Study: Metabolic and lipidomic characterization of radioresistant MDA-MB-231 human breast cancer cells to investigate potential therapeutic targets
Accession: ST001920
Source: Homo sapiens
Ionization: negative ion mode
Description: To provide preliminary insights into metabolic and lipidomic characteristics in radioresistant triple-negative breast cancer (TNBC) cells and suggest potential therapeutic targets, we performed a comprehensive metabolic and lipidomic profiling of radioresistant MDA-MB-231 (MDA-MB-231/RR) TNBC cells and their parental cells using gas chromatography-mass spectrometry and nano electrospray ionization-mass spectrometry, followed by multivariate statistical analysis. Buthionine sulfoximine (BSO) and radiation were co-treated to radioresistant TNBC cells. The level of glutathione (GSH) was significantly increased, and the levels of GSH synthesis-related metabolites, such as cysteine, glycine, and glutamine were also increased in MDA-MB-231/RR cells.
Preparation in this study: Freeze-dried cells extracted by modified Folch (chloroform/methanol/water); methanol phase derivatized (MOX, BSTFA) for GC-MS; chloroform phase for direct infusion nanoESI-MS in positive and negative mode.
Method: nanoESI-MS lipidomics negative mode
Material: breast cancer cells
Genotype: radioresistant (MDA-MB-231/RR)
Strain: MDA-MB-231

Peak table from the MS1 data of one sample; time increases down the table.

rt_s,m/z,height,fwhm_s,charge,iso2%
85,613.8,4.4e3,2,-,-
85,1065.9,4.1e3,3,-,-
85,750.5,4.0e3,7,-,-
85,775.5,3.6e3,7,-,-
85,510.3,3.2e3,1,-,-
85,884.6,3.1e3,2,-,-
85,886.6,6.4e3,6,-,-
85,632.1,5.1e3,14,-,-
85,615.2,4.4e3,6,-,-
85,790.1,4.2e3,3,1,-
85,595.7,4.0e3,1,-,-
85,820.4,3.6e3,4,-,-
85,598.5,3.2e3,1,-,-
85,631.0,4.9e3,9,-,-
85,606.4,4.2e3,2,-,-
85,1064.8,3.5e3,8,-,-
85,576.0,6.9e3,6,-,-
85,536.6,6.3e3,1,-,-
85,550.2,5.4e3,8,-,-
85,1067.5,4.3e3,13,-,-
85,630.2,4.2e3,9,-,-
85,1040.8,3.5e3,3,-,-
85,622.1,3.2e3,5,-,-
85,821.5,3.2e3,11,-,-
85,865.5,3.1e3,10,-,-
85,789.7,5.6e3,2,1,-
85,552.2,5.1e3,12,-,-
85,818.7,4.9e3,3,1,-
85,628.2,3.5e3,6,-,-
85,749.7,3.3e3,3,-,-
85,1031.1,3.2e3,3,-,-
85,568.3,7.0e3,4,1,-
85,600.0,5.4e3,10,-,-
85,593.4,4.8e3,2,-,-
85,631.8,3.6e3,3,-,-
85,1042.5,3.4e3,8,-,-
85,604.8,3.4e3,5,-,-
85,1056.2,3.2e3,1,-,-
85,792.3,3.1e3,3,-,-
85,623.9,3.1e3,6,-,-
85,776.5,4.4e3,4,-,-
85,606.1,4.2e3,5,-,-
85,510.4,3.3e3,7,-,-
85,1088.8,3.1e3,4,-,-
85,638.4,3.0e3,6,-,-
86,747.4,7.0e3,2,-,-
86,578.9,5.1e3,5,-,-
86,833.6,4.1e3,9,-,-
86,1068.8,4.0e3,5,1,-
86,775.7,3.9e3,2,-,-
86,614.8,3.8e3,5,-,-
86,590.8,3.7e3,4,-,-
86,811.3,3.6e3,1,-,-
86,776.5,3.2e3,5,-,-
86,637.6,3.2e3,5,-,-
86,635.0,3.1e3,6,-,-
86,631.3,3.1e3,3,-,-
86,566.5,6.8e3,1,-,-
86,606.9,6.4e3,10,-,-
86,805.6,4.8e3,5,-,-
86,550.4,4.4e3,3,-,-
86,791.5,4.3e3,3,-,-
86,634.2,4.0e3,5,-,-
86,599.1,3.8e3,10,-,-
86,1063.4,3.5e3,6,-,-
86,1030.6,3.3e3,10,-,-
86,561.1,6.5e3,1,-,-
86,616.5,6.0e3,1,-,-
86,762.3,3.7e3,1,-,-
86,540.1,3.4e3,10,-,-
86,719.6,6.0e3,5,-,-
86,816.2,3.3e3,6,-,-
86,565.7,7.5e3,3,-,-
86,535.7,6.5e3,15,-,-
86,534.3,4.8e3,4,-,-
86,810.4,4.7e3,8,-,-
86,758.2,4.6e3,10,-,-
86,618.0,3.9e3,10,-,-
86,549.6,3.3e3,4,-,-
86,1064.2,3.3e3,12,-,-
86,1038.4,3.1e3,5,-,-
86,771.6,3.1e3,10,-,-
86,818.4,6.3e3,9,1,-
86,567.3,5.2e3,5,-,-
86,588.1,5.0e3,4,-,-
86,537.9,4.2e3,2,-,-
86,1063.8,3.6e3,12,-,-
86,1013.4,3.6e3,2,1,-
86,605.1,3.1e3,5,-,-
86,886.6,6.1e3,2,-,-
86,595.5,5.3e3,1,-,-
86,748.7,5.1e3,2,1,-
86,557.1,4.8e3,3,-,-
86,576.2,4.4e3,3,-,-
86,625.8,4.2e3,2,-,-
86,888.6,3.2e3,4,-,-
86,619.1,3.0e3,6,-,-
86,590.1,7.1e3,10,1,-
86,831.4,4.2e3,13,-,-
86,834.1,4.1e3,11,-,-
